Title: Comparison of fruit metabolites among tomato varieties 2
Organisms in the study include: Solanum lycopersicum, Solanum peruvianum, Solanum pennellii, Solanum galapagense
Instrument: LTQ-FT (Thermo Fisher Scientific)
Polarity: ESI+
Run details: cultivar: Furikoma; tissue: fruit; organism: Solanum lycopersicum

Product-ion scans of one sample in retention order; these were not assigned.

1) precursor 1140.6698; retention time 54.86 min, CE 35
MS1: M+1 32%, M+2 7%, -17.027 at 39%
1011.4888	4
1054.6105	3
1081.4971	31
1082.5375	100
1121.5891	13
1122.5208	39

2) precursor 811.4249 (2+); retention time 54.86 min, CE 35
666.3267	17
680.2300	57
680.9967	15
722.7941	15
728.0683	6
736.7429	100
737.4069	48
788.4720	19
793.6879	12
1066.4449	9
1164.4673	9
1165.4795	17
1166.5096	7
1222.5186	10

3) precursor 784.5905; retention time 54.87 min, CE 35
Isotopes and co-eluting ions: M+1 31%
261.1988	60
283.2628	50
387.2107	66
502.3697	51
520.3467	38
535.4315	48
553.4509	100
554.1496	44
573.4146	75
591.2292	65
622.1874	60
681.4152	50
722.3705	49
739.1281	55

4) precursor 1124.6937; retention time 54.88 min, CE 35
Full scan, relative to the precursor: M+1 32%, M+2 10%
995.6832	7
1038.7017	3
1065.7937	31
1066.6506	100
1067.6384	4
1096.6589	4
1106.0663	10
1106.6997	19

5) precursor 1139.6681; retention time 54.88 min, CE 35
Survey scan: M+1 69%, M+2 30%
1010.5055	4
1053.5310	3
1081.5432	100
1082.4451	4
1121.5835	36

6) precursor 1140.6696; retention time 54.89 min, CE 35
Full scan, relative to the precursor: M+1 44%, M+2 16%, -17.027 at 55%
1011.5770	3
1054.5513	3
1081.5718	66
1082.5513	100
1112.5699	3
1121.6299	23
1122.6019	39

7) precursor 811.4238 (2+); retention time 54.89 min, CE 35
666.1301	13
680.1703	60
680.9567	26
722.7658	15
723.4783	10
728.0240	8
736.7697	100
737.5098	35
788.3471	21
793.6501	11
1164.4619	9
1165.5425	22
1166.5325	8
1222.5476	8

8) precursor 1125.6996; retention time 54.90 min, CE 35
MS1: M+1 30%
995.6404	5
996.5671	7
1039.5947	5
1065.9526	8
1066.8152	90
1067.6621	100
1096.6234	4
1097.6313	4
1106.6636	16
1107.6045	33

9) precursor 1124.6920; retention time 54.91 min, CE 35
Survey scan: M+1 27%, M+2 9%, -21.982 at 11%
995.5098	8
1038.7131	3
1065.6985	22
1066.5920	100
1067.6267	6
1096.4677	5
1105.7764	4
1106.6121	25

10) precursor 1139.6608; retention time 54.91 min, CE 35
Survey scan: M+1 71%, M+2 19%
1010.5679	4
1081.5712	100
1121.5763	40

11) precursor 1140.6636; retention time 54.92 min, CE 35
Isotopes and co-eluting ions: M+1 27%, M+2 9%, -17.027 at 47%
1011.4678	4
1081.5828	24
1082.5923	100
1112.4316	3
1121.7173	11
1122.5579	36

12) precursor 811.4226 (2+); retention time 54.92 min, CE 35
666.5707	11
680.3997	46
723.0490	15
727.8692	4
736.9368	100
737.9656	4
788.5119	16
793.5421	7
995.3636	4
1066.3949	4
1164.5125	7
1165.5381	16
1166.5875	3
1222.4365	7

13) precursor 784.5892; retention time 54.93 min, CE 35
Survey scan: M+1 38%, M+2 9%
335.2601	52
462.8459	35
489.9845	41
502.4216	83
504.3188	89
533.3254	38
546.1561	66
548.7277	100
552.3074	35
553.7422	45
559.5908	45
573.4294	85
643.5836	93
765.7073	49

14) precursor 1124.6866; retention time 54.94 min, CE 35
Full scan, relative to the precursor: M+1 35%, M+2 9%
995.5851	7
1038.6262	3
1065.7959	22
1066.6625	100
1067.7001	5
1096.5901	4
1105.7412	3
1106.6404	26

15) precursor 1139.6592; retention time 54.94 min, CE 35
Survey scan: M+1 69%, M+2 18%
1010.6394	4
1081.5547	100
1121.5641	38

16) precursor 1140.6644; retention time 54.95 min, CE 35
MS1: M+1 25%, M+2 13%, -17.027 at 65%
1011.5449	4
1054.6965	3
1081.5359	56
1082.5433	100
1121.5286	20
1122.5614	42

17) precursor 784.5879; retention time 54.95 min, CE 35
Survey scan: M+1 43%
338.1528	25
499.9464	35
504.3599	100
520.4070	42
547.5303	36
548.3428	26
553.8646	64
558.9805	27
562.6915	26
756.2296	26
760.9355	38
763.4827	25
766.6124	41
768.4509	25

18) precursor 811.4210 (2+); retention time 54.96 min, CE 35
666.1782	10
680.2711	42
680.9621	14
722.7827	12
728.0931	6
736.9094	100
788.3085	14
788.9388	7
793.5605	7
1065.4182	5
1066.4263	7
1164.5394	8
1165.5125	16
1222.5001	8

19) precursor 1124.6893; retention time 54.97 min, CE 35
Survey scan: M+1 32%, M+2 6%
995.5161	7
1065.5680	20
1066.5892	100
1096.6877	3
1106.4807	27

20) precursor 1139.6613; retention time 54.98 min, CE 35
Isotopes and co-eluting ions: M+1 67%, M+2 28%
1010.4596	4
1081.5382	100
1121.5728	40

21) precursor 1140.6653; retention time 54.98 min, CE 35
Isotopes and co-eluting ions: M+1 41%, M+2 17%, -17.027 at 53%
1010.5662	4
1054.5701	4
1081.5793	81
1082.5590	100
1112.6537	3
1121.5706	31
1122.5527	43

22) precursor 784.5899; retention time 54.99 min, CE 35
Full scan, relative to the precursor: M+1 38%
371.3309	37
484.2696	34
502.2501	30
504.2696	79
520.4142	46
553.2302	48
559.6297	100
573.6732	36
643.4057	44
671.4628	32
691.3729	35
696.9557	71
766.2964	43
768.6852	27

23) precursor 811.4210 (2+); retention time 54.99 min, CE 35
666.3401	15
680.3945	44
722.9814	11
736.9791	100
788.5085	18
793.5134	3
994.4033	3
995.5430	3
1065.5306	4
1066.5266	7
1164.5168	7
1165.5101	15
1166.5109	6
1222.5487	5

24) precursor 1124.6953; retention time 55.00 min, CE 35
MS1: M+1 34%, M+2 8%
995.6184	6
1038.5170	4
1066.4899	100
1067.5574	5
1096.6407	3
1106.6267	24

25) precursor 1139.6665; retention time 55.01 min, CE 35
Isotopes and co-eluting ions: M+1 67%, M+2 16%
1010.6450	3
1053.5702	3
1081.5254	100
1082.6448	4
1121.5103	38

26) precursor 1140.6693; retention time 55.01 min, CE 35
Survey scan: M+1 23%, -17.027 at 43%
1011.6595	3
1081.6415	42
1082.5802	100
1121.7571	19
1122.6211	39

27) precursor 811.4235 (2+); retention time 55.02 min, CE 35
666.2647	9
680.2575	46
681.0046	14
722.7181	10
723.3730	6
736.8380	100
737.4896	23
788.4958	28
793.6977	9
1066.4910	7
1164.6301	8
1165.5348	19
1221.7256	6
1222.5526	6

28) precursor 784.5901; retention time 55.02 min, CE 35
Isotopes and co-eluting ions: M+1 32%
319.3010	28
475.5793	23
504.4206	100
520.2712	44
544.2981	24
553.4273	98
560.1055	27
643.3687	40
655.7446	19
700.2770	20
738.4097	22
741.3853	19
764.3576	34
766.2951	31

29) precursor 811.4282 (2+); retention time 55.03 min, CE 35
666.3008	18
680.2178	56
680.9786	15
722.7822	12
728.2222	6
736.7521	100
737.4940	37
788.2936	18
793.7454	11
1066.5170	11
1164.4514	10
1165.5212	26
1166.5494	6
1222.4971	6

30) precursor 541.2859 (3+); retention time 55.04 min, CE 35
491.3969	14
497.8388	4
509.6765	8
525.7313	8
679.9886	6
736.5163	100

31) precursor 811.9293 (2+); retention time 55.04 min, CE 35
666.7595	18
680.2105	22
680.9171	41
723.4816	14
728.5800	6
736.6945	30
737.4800	100
788.8632	21
794.1404	11
1067.4933	6
1164.7867	6
1165.6228	7
1166.5768	14
1223.5662	7

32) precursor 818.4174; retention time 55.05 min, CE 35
472.2156	7
571.3002	6
642.2905	4
666.0036	18
679.9869	38
687.7499	4
722.5560	13
736.4675	51
744.5819	13
777.3934	7
778.1219	28
786.5950	100
800.7490	10
801.4413	9

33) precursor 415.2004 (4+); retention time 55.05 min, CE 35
396.2173	26
404.0822	12
406.8395	18
466.4027	10
473.6817	15
489.8820	13
498.4952	20
504.0523	57
520.0872	9
546.7182	32
547.4274	29
548.0581	8
575.4760	100
632.0611	10

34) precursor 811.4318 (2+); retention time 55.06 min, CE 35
666.6165	12
680.4019	53
722.9181	16
727.9616	5
736.4507	22
737.0634	100
788.4643	19
793.3203	6
794.0500	6
1066.4882	8
1164.4880	7
1165.4495	17
1166.5129	7
1222.5308	9

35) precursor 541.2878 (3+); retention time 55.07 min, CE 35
491.3715	14
509.7234	9
525.6332	5
680.1008	5
736.5331	100

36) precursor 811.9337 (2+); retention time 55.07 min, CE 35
666.9593	13
680.2375	27
681.0208	53
722.6690	8
723.5010	18
736.8862	64
737.5820	100
788.8662	25
794.1445	13
1067.4314	8
1165.4946	13
1166.4434	19
1222.6097	8
1223.5394	8

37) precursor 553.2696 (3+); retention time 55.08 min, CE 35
425.9319	20
451.4115	24
457.0410	19
481.2501	19
533.6678	23
541.9115	44
575.4475	42
621.9694	29
632.0369	69
676.5466	38
681.6624	21
690.5231	100
701.5320	29
733.1279	27

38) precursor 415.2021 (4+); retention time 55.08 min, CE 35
396.2455	30
404.0620	11
406.7870	21
466.3944	15
473.7612	26
489.8501	9
498.4416	24
504.0471	75
520.1251	14
546.9547	51
547.8127	33
566.6461	8
575.4568	100
632.0762	12

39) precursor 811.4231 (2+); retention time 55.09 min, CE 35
666.2532	11
680.2277	47
680.9660	16
723.0529	18
728.0412	6
736.8351	100
737.5424	28
788.3063	16
789.0825	7
793.6607	12
1066.4515	8
1164.5032	8
1165.4976	20
1222.6067	7

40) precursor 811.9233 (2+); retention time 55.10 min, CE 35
666.0965	8
666.9882	13
680.2013	27
680.9550	57
723.4034	13
736.9042	70
737.5533	100
789.0082	26
794.1264	12
802.7661	9
1067.4883	9
1165.5509	13
1166.5007	16
1223.5591	8

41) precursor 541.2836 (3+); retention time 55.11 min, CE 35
491.3624	11
509.6943	10
525.5462	6
680.0743	5
736.5215	100

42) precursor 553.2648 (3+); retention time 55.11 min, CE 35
451.4291	20
457.1374	17
481.4540	18
533.6530	17
541.6357	21
575.3460	20
621.9122	25
631.8282	32
632.6938	18
676.3004	16
676.9796	16
690.4781	100
732.8934	22
747.1416	21

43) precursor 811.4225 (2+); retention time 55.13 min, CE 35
666.2447	14
680.3627	62
722.8542	13
727.8149	5
736.7773	100
737.4620	30
788.5060	27
793.9464	7
1065.4701	6
1066.4435	7
1164.5576	8
1165.5538	19
1166.5544	6
1222.6006	7

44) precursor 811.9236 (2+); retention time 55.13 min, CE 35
666.6728	19
680.1901	34
680.9265	63
723.2748	18
736.8810	81
737.5707	100
788.9457	36
794.1440	21
1066.4385	7
1165.5156	15
1166.5334	20
1167.5237	6
1222.5721	6
1223.5581	7

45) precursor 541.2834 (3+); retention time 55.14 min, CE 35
491.2781	14
497.8818	4
509.6283	8
525.6778	6
680.0965	5
736.5325	100

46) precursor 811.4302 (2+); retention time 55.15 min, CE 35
666.2469	14
679.8812	12
680.4825	49
722.8702	18
728.2430	8
736.8150	100
737.5601	25
788.5056	23
793.6970	11
1066.4415	7
1164.4567	9
1165.5247	18
1166.6162	6
1222.4949	12

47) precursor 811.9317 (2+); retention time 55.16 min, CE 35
666.2675	8
667.1062	10
680.1875	20
680.9202	43
723.4545	12
736.6353	29
737.4534	100
789.0081	22
794.6445	11
1066.4631	5
1067.3798	5
1165.4935	10
1166.4595	13
1222.5688	5

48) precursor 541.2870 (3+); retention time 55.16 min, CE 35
491.3768	12
497.6942	4
509.6344	12
525.7758	5
680.0937	4
736.5406	100
737.3857	8

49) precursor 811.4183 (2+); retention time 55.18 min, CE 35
666.2443	17
679.8239	12
680.5019	64
722.8472	15
723.5667	7
728.1130	8
736.7269	100
737.4425	46
788.5251	26
793.9481	7
1066.5276	9
1165.5247	19
1166.6338	7
1222.4827	11

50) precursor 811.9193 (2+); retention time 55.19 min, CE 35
666.1011	6
666.9540	9
680.1588	23
680.9977	45
723.4756	16
728.3338	6
736.6088	32
737.4848	100
788.9094	23
794.1147	13
1165.4962	12
1166.4978	15
1222.7153	6
1223.5830	6

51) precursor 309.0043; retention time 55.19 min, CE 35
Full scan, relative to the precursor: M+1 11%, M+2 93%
175.0802	5
176.0005	5
181.0322	3
201.9447	15
203.0285	20
209.1354	7
210.0864	10
244.1242	12
245.0416	95
246.1228	12
265.8681	12
266.9206	32
280.2046	14
280.9520	100

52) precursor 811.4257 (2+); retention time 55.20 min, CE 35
666.4218	17
680.2495	48
680.9846	14
722.7944	11
723.5149	7
736.4334	22
737.0632	100
788.3060	18
789.0782	8
794.0489	10
1066.5062	7
1164.4819	9
1165.5511	20
1222.6132	9

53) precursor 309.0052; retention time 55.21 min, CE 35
174.9648	5
176.0555	7
181.1388	3
202.0098	11
203.0182	21
208.9889	9
210.1251	10
243.9744	11
245.0102	84
246.1426	14
265.9588	11
267.0394	33
280.2329	15
281.0088	100

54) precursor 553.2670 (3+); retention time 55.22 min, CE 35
425.9113	20
457.1824	22
481.4715	16
529.4742	16
533.5525	23
541.9292	30
575.2986	29
622.4949	15
631.7275	31
632.5099	24
676.5677	32
690.4998	100
701.5635	29
733.1237	26

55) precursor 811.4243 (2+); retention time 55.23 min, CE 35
666.3717	13
680.3826	54
722.8335	11
728.4369	4
736.4272	26
737.0621	100
788.5111	21
793.6683	8
1066.4719	7
1164.5747	7
1165.5330	16
1166.5610	5
1221.5984	4
1222.5402	6

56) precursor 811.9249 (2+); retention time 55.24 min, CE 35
666.8365	9
680.1870	20
680.8118	27
681.4879	8
723.1959	11
728.3560	6
737.1428	100
738.0274	20
788.9506	19
794.0604	9
802.5688	8
1165.5425	9
1166.5338	13
1223.5229	6

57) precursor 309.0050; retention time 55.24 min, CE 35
175.0695	5
176.0934	6
202.0226	12
202.9885	20
209.1248	9
210.1943	9
244.0241	9
245.0233	84
246.0392	16
266.0363	14
266.9694	33
279.9456	9
281.0022	100

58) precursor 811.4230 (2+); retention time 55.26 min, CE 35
666.1981	13
680.2224	44
680.9423	17
723.0736	15
728.0910	7
736.7766	100
737.4168	34
788.4929	27
794.0903	9
802.0064	5
1066.4497	10
1164.5505	9
1165.4966	16
1222.5978	7

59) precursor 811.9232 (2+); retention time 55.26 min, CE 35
666.6732	15
680.1899	31
680.9460	47
723.5427	20
736.8893	65
737.5712	100
788.9678	35
794.1378	10
1066.4930	6
1067.5337	6
1164.4156	7
1165.5231	13
1166.4958	18
1223.5132	9

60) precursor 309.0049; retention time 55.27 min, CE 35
175.0579	6
176.0974	5
202.0291	11
202.9759	21
209.1503	8
210.0860	11
244.0956	13
245.0535	86
246.1034	15
266.0441	14
266.9246	36
280.1068	17
280.9813	100
